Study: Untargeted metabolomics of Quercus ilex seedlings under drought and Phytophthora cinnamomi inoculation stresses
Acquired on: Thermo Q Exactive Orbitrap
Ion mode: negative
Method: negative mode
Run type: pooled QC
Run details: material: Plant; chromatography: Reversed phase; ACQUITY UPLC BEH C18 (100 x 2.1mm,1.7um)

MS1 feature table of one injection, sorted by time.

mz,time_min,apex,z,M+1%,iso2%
577.059,5.28,8.6e5,1,23,-
593.075,5.28,7.8e5,1,32,-
605.185,5.28,1.6e6,1,30,-
469.051,5.28,8.2e5,2,40,-
91.004,5.29,7.8e6,-,-,-
591.132,5.29,7.0e6,1,26,6
491.192,5.29,1.0e6,1,25,-
193.050,5.29,8.1e5,-,-,-
521.177,5.29,4.5e6,1,25,7
423.178,5.29,3.7e6,1,22,28
387.165,5.29,3.5e6,1,21,-
589.168,5.29,1.4e6,1,25,-
513.116,5.29,1.3e6,1,21,41
216.928,5.29,1.1e6,-,-,-
315.072,5.29,8.5e5,-,-,-
559.179,5.29,8.4e5,1,31,-
575.116,5.29,8.2e5,1,24,-
407.134,5.30,9.1e5,1,32,-
363.129,5.30,8.6e5,1,17,-
511.144,5.30,7.5e5,1,28,-
164.957,5.31,6.2e6,-,-,-
190.928,5.31,1.4e6,-,-,-
89.024,5.31,1.3e6,-,-,-
567.207,5.32,5.5e6,1,31,6
401.181,5.32,1.9e6,1,26,-
507.207,5.32,1.2e6,1,24,-
414.061,5.32,1.1e6,1,21,-
521.201,5.32,1.0e6,1,40,-
259.110,5.32,6.9e6,1,14,35
461.166,5.33,4.4e6,1,21,-
110.976,5.33,3.7e6,-,-,-
321.110,5.33,3.3e6,-,-,-
499.179,5.33,3.0e6,-,-,-
78.959,5.33,2.5e6,-,-,-
409.135,5.33,1.3e6,1,21,-
421.162,5.33,1.2e6,1,22,31
146.938,5.33,8.0e5,-,-,-
529.153,5.33,7.5e5,-,-,-
549.172,5.33,5.2e6,1,32,8
787.266,5.33,5.2e6,1,43,12
174.956,5.33,4.9e6,-,-,-
377.181,5.33,3.7e6,1,23,-
475.158,5.33,1.2e6,1,25,22
597.218,5.34,7.0e6,1,31,7
363.144,5.34,6.1e6,1,22,-
551.212,5.34,2.2e6,1,29,-
553.174,5.34,2.1e6,1,26,-
537.159,5.34,1.6e6,1,24,-
235.022,5.34,1.5e6,1,11,-
123.045,5.34,1.0e6,-,-,-
649.190,5.34,8.6e5,1,30,-
641.135,5.35,1.8e6,1,28,8
413.217,5.35,1.7e6,1,24,-
449.108,5.35,1.1e6,-,-,-
879.213,5.35,9.1e5,1,48,-
403.160,5.35,7.7e5,1,18,-
113.061,5.36,7.9e6,1,6,-
85.066,5.36,7.8e6,1,5,-
257.064,5.36,7.8e6,1,10,39
157.050,5.36,5.6e6,1,8,-
115.040,5.36,5.2e6,1,6,-
129.056,5.36,2.0e6,-,-,-
287.053,5.36,1.8e6,1,10,-
309.035,5.36,1.4e6,-,-,-
325.051,5.36,1.1e6,1,19,-
363.119,5.37,6.1e6,1,18,3
359.134,5.37,5.4e6,1,17,9
427.181,5.37,1.3e6,1,20,-
555.207,5.37,8.4e5,1,36,-
435.165,5.37,7.8e5,-,-,-
477.113,5.38,7.7e5,-,-,-
373.053,5.38,3.7e6,1,19,-
453.101,5.38,1.9e6,1,22,-
493.192,5.38,1.4e6,1,29,23
483.090,5.38,1.3e6,1,23,-
621.143,5.39,7.1e6,1,28,7
433.113,5.39,3.9e6,1,25,-
505.192,5.39,3.6e6,1,27,-
377.124,5.39,2.2e6,1,24,-
443.153,5.39,2.2e6,-,-,-
435.223,5.39,1.6e6,1,24,-
413.145,5.39,1.2e6,1,23,-
543.127,5.39,1.1e6,1,29,33
261.134,5.39,1.1e6,1,15,-
435.130,5.39,8.0e5,1,28,-
227.129,5.39,9.4e5,-,-,-
305.114,5.40,2.5e6,1,16,-
539.213,5.40,7.6e5,1,29,-
91.004,5.40,7.2e6,-,-,-
467.166,5.40,1.3e6,1,25,-
203.129,5.41,7.4e6,1,11,-
112.982,5.41,2.4e6,-,-,-
421.113,5.41,1.8e6,1,23,-
535.106,5.41,3.2e6,1,26,-
417.043,5.41,8.2e5,1,23,-
501.195,5.42,5.5e6,1,25,4
423.178,5.42,1.0e6,1,21,38
525.219,5.42,8.8e5,1,25,-
91.004,5.42,7.4e6,-,-,-
649.189,5.42,1.9e6,1,31,-
665.206,5.42,1.6e6,1,38,9
619.200,5.42,1.6e6,1,35,9
587.189,5.42,1.2e6,1,32,-
551.212,5.43,8.2e6,1,29,7
483.161,5.43,1.8e6,1,23,-
511.239,5.43,1.5e6,-,-,-
507.168,5.43,1.4e6,1,24,-
491.153,5.43,7.7e5,1,22,-
549.172,5.43,4.1e6,1,31,13
651.075,5.43,1.9e6,-,-,-
645.239,5.43,1.8e6,1,25,-
713.075,5.44,2.6e6,1,29,11
613.082,5.44,1.9e6,1,41,-
201.113,5.44,1.1e6,-,-,-
415.088,5.44,8.4e5,1,23,-
399.129,5.44,2.8e6,1,23,-
637.080,5.44,2.4e6,1,32,8
485.188,5.44,1.9e6,1,19,-
505.156,5.44,8.1e5,1,25,-
567.208,5.45,1.8e6,1,33,8
587.140,5.45,1.0e6,1,33,-
593.148,5.45,8.3e5,1,28,-
113.989,5.45,6.4e6,-,-,-
523.202,5.45,5.3e6,1,24,-
459.148,5.45,1.6e6,-,-,-
479.155,5.45,1.3e6,1,24,-
489.124,5.45,9.4e5,1,22,-
521.202,5.45,9.0e5,1,29,-
509.223,5.46,7.7e6,1,25,-
633.216,5.46,3.7e6,1,33,10
663.205,5.46,2.7e6,1,32,-
679.221,5.46,2.5e6,1,36,8
601.205,5.46,1.4e6,1,36,34
577.210,5.46,2.9e6,1,25,-
393.176,5.46,1.6e6,1,19,-
345.134,5.46,1.1e6,1,21,-
443.153,5.47,3.8e6,1,20,-
451.103,5.47,3.1e6,1,28,-
265.075,5.47,1.6e6,1,11,-
200.129,5.47,9.3e5,1,12,-
398.087,5.48,1.1e6,1,35,-
603.229,5.48,1.0e6,1,33,-
195.066,5.48,1.9e6,1,12,-
435.223,5.48,1.2e6,1,23,-
445.169,5.49,1.2e6,1,25,-
247.064,5.49,2.0e6,1,14,-
319.082,5.49,1.2e6,1,17,-
463.182,5.50,4.5e6,1,23,4
273.077,5.50,3.3e6,1,18,-
387.069,5.50,3.2e6,1,20,-
137.024,5.50,3.2e6,1,8,-
451.124,5.50,1.3e6,1,22,-
317.123,5.50,1.1e6,1,16,15
591.190,5.50,1.0e6,1,24,-
523.181,5.50,8.9e5,1,25,-
78.959,5.50,2.1e6,-,-,-
477.067,5.51,4.8e6,1,24,6
449.072,5.51,4.1e6,1,26,4
495.187,5.51,1.9e6,1,30,-
511.239,5.51,1.8e6,1,27,-
487.145,5.51,1.6e6,1,27,-
359.124,5.51,1.1e6,1,22,-
363.015,5.51,1.0e6,1,21,-
481.134,5.51,9.7e5,1,23,-
199.097,5.51,7.7e5,-,-,-
441.082,5.51,2.5e6,1,26,6
567.208,5.51,1.7e6,1,33,-
555.074,5.51,1.0e6,1,26,-
110.976,5.52,2.2e6,-,-,-
359.134,5.53,5.1e6,1,17,4
379.197,5.53,3.2e6,1,21,-
487.181,5.53,1.7e6,1,22,-
491.166,5.53,1.1e6,1,29,-
91.004,5.53,6.8e6,-,-,-
509.165,5.53,1.2e6,1,30,-
501.028,5.54,2.9e6,1,21,6
431.025,5.54,1.6e6,1,20,28
261.134,5.54,1.3e6,1,11,-
463.051,5.54,9.0e5,1,25,-
173.082,5.55,2.9e6,1,10,-
605.205,5.55,1.4e6,1,31,-
449.036,5.55,1.4e6,1,21,-
627.228,5.55,1.1e6,1,29,-
589.190,5.55,1.1e6,1,25,-
126.905,5.55,9.7e5,-,-,-
660.208,5.55,1.5e6,1,45,11
515.174,5.55,1.1e6,1,30,-
403.160,5.55,9.7e5,1,21,-
843.286,5.56,1.8e6,1,45,17
541.207,5.56,8.9e5,-,-,-
497.334,5.57,8.0e6,1,30,5
113.989,5.57,6.9e6,-,-,-
381.132,5.57,4.6e6,1,19,31
443.132,5.57,4.1e6,1,18,-
110.976,5.57,2.7e6,-,-,-
183.102,5.57,1.1e6,-,-,-
617.133,5.57,4.2e6,1,27,8
431.192,5.57,3.6e6,1,24,-
487.305,5.57,3.3e6,1,28,33
78.959,5.57,2.0e6,-,-,-
408.150,5.57,9.8e5,1,19,-
175.097,5.57,9.1e5,-,-,-
279.123,5.57,8.7e5,1,16,-
541.134,5.58,3.7e6,1,31,7
537.197,5.58,2.3e6,1,28,-
565.321,5.58,1.5e6,1,35,-
514.324,5.58,1.0e6,1,29,-
505.192,5.58,8.9e5,-,-,-
499.179,5.58,7.8e5,1,27,-
91.004,5.58,6.6e6,-,-,-
226.978,5.58,4.0e6,-,-,-
113.989,5.59,7.1e6,-,-,-
593.206,5.59,3.5e6,1,27,-
577.190,5.59,2.3e6,1,23,7
463.086,5.59,2.2e6,1,22,-
367.152,5.59,1.5e6,1,17,28
487.181,5.59,1.1e6,1,24,-
78.959,5.60,2.2e6,-,-,-
359.134,5.60,5.5e6,1,19,-
477.197,5.60,2.5e6,1,26,-
559.218,5.60,1.2e6,1,33,-
503.211,5.60,8.1e5,-,-,-
563.195,5.61,1.2e6,1,26,-
581.223,5.61,3.3e6,1,29,8
485.188,5.61,2.6e6,1,21,-
565.228,5.61,2.2e6,1,36,11
611.233,5.61,2.0e6,1,26,-
435.129,5.61,1.0e6,1,22,-
465.198,5.61,7.5e5,1,20,-
507.169,5.62,3.5e6,1,20,-
110.976,5.62,2.7e6,-,-,-
307.139,5.62,2.3e6,1,14,-
539.174,5.62,1.7e6,1,27,26
505.207,5.62,1.4e6,1,30,-
495.208,5.63,6.9e6,1,23,5
551.213,5.63,4.4e6,1,34,-
471.186,5.63,2.8e6,1,24,-
393.176,5.63,2.1e6,-,-,-
491.153,5.63,1.6e6,1,22,-
429.153,5.63,1.6e6,1,21,29
259.110,5.63,3.5e6,1,15,31
368.056,5.63,1.2e6,1,23,-
179.107,5.63,1.2e6,-,-,-
541.207,5.63,8.9e5,1,52,-
91.004,5.64,7.1e6,-,-,-
377.160,5.64,2.3e6,1,25,-
441.198,5.64,1.4e6,1,18,-
337.126,5.64,1.3e6,1,16,-
521.166,5.64,3.9e6,1,27,-
539.234,5.64,2.2e6,-,-,-
515.190,5.64,1.2e6,1,24,-
535.217,5.65,5.0e6,1,32,-
523.181,5.65,2.0e6,1,27,-
479.213,5.65,1.1e6,-,-,-
423.166,5.66,2.9e6,1,27,-
112.982,5.66,2.4e6,-,-,-
507.207,5.66,1.0e6,1,25,-
637.174,5.67,9.5e5,1,28,-
621.158,5.67,8.9e5,1,28,-
113.554,5.67,7.7e5,-,-,-
489.160,5.67,1.9e6,1,23,-
475.182,5.67,1.4e6,1,23,-
515.043,5.67,9.9e5,1,21,-
879.213,5.67,7.7e5,1,58,-
551.177,5.68,3.9e6,1,31,8
451.103,5.68,3.6e6,1,26,6
399.129,5.68,1.2e6,1,21,-
565.095,5.68,1.0e6,1,27,-
443.154,5.68,8.8e5,1,30,-
435.223,5.68,4.8e6,1,25,5
375.165,5.68,3.6e6,1,19,-
112.982,5.68,2.5e6,-,-,-
171.066,5.68,2.2e6,1,9,-
78.959,5.68,2.2e6,-,-,-
503.211,5.68,1.7e6,-,-,-
467.116,5.68,1.1e6,1,21,-
551.234,5.68,8.8e5,1,28,-
166.993,5.68,7.9e5,-,-,-
601.229,5.68,7.7e5,1,32,-
477.067,5.69,1.4e6,-,-,-
521.202,5.69,1.2e6,1,27,-
567.207,5.69,4.0e6,1,30,7
431.192,5.69,1.9e6,1,19,-
355.103,5.69,8.3e5,1,16,-
501.161,5.70,1.5e6,1,24,-
499.180,5.70,1.1e6,1,22,-
578.084,5.70,8.8e5,1,22,-
447.090,5.70,8.1e5,1,29,-
91.004,5.70,7.0e6,-,-,-
597.218,5.70,2.9e6,1,28,8
531.075,5.70,2.0e6,-,-,-
509.163,5.70,1.0e6,1,25,-
473.127,5.70,7.5e5,-,-,-
359.134,5.71,5.5e6,1,18,3
431.059,5.71,4.1e6,1,21,-
317.066,5.71,2.6e6,1,16,-
575.196,5.71,8.8e5,1,33,-
619.200,5.71,3.3e6,1,30,9
603.184,5.71,1.3e6,1,36,-
365.181,5.72,7.1e6,1,18,3
505.207,5.72,6.2e6,1,28,-
555.223,5.72,2.2e6,1,37,-
361.092,5.72,1.7e6,1,21,-
433.170,5.72,1.1e6,1,19,-
541.184,5.72,1.0e6,1,29,36
461.164,5.72,8.6e5,1,21,49
521.165,5.72,5.1e6,1,27,6
393.155,5.72,1.4e6,1,24,-
525.197,5.72,1.1e6,1,24,-
635.158,5.72,1.0e6,1,29,-
403.160,5.73,9.9e5,1,25,-
495.093,5.73,9.2e5,1,31,-
315.072,5.73,7.5e5,-,-,-
619.238,5.73,1.0e6,1,30,-
401.048,5.74,4.1e6,1,19,-
393.176,5.74,2.0e6,1,21,-
593.207,5.74,9.5e5,1,29,-
573.233,5.75,2.2e6,1,42,9
517.191,5.75,1.6e6,1,30,-
515.043,5.75,1.2e6,1,24,-
895.120,5.75,1.2e6,1,40,-
345.118,5.75,9.7e5,1,17,-
113.989,5.75,6.8e6,-,-,-
599.103,5.75,4.8e6,1,32,8
499.203,5.75,1.9e6,1,24,-
249.080,5.75,1.0e6,1,12,-
713.096,5.75,9.0e5,1,41,-
575.118,5.76,7.5e5,1,42,-
441.197,5.76,1.6e6,1,23,-
345.097,5.77,1.6e6,1,20,-
565.192,5.77,1.6e6,1,35,-
911.152,5.77,1.2e6,1,46,-
435.093,5.77,1.2e6,1,21,-
379.197,5.77,1.1e6,1,20,-
437.166,5.77,8.5e5,1,20,-
629.114,5.77,9.4e5,1,32,-
447.186,5.77,8.3e5,1,22,-
375.165,5.78,5.7e6,1,22,3
531.075,5.78,4.7e6,1,23,-
477.197,5.78,4.7e6,1,23,-
561.064,5.78,3.5e6,1,22,6
927.182,5.78,1.6e6,1,43,19
578.084,5.78,1.6e6,1,30,-
551.176,5.78,7.7e5,1,28,-
261.126,5.78,9.3e5,-,-,-
298.983,5.79,5.1e6,1,9,-
765.093,5.79,4.5e6,1,35,12
461.072,5.79,3.4e6,1,24,-
316.993,5.79,2.1e6,1,15,-
331.009,5.79,1.8e6,1,16,-
499.064,5.79,1.3e6,-,-,-
455.177,5.79,1.0e6,1,23,-
435.223,5.79,9.0e5,1,23,-
344.988,5.79,8.1e5,-,-,-
339.142,5.79,7.9e5,-,-,-
577.080,5.79,6.2e6,-,-,-
651.248,5.79,9.4e5,1,32,-
603.004,5.80,1.2e6,1,32,-
368.986,5.80,1.1e6,1,15,-
307.139,5.80,9.5e5,-,-,-
481.113,5.80,2.9e6,1,27,7
113.555,5.81,8.5e5,-,-,-
623.218,5.81,1.4e6,1,32,-
501.161,5.82,2.5e6,1,22,-
491.191,5.82,1.2e6,1,26,13
605.184,5.82,1.3e6,1,33,-
471.085,5.82,8.7e5,1,33,30
549.100,5.83,5.5e6,1,31,7
433.113,5.83,2.8e6,1,20,-
629.219,5.83,1.7e6,1,28,34
547.106,5.83,1.6e6,1,25,-
513.160,5.83,1.5e6,1,24,-
451.164,5.83,1.0e6,-,-,-
465.197,5.83,9.9e5,1,20,-
479.119,5.83,9.8e5,1,26,-
317.066,5.83,8.6e5,-,-,-
549.122,5.83,3.5e6,1,24,7
563.233,5.83,1.2e6,1,32,-
315.087,5.84,1.0e6,1,20,-
361.150,5.85,4.2e6,1,18,3
595.260,5.85,4.1e6,1,30,7
539.213,5.85,2.8e6,1,31,-
653.205,5.85,8.5e5,1,34,-
523.239,5.85,1.8e6,-,-,-
599.103,5.85,1.6e6,1,35,-
589.229,5.86,2.0e6,1,34,-
621.237,5.86,1.6e6,1,24,-
651.226,5.86,8.9e5,1,30,-
255.087,5.86,7.5e5,-,-,-
391.160,5.86,4.9e6,1,18,3
567.207,5.86,1.3e6,1,30,-
461.106,5.87,1.9e6,1,25,-
671.254,5.87,1.4e6,1,32,-
397.150,5.87,1.0e6,1,23,-
625.213,5.87,4.9e6,1,32,8
693.200,5.87,2.1e6,1,35,11
499.179,5.87,1.7e6,1,26,-
601.228,5.87,1.5e6,1,35,-
677.184,5.87,1.1e6,1,30,-
489.162,5.88,1.3e6,1,28,-
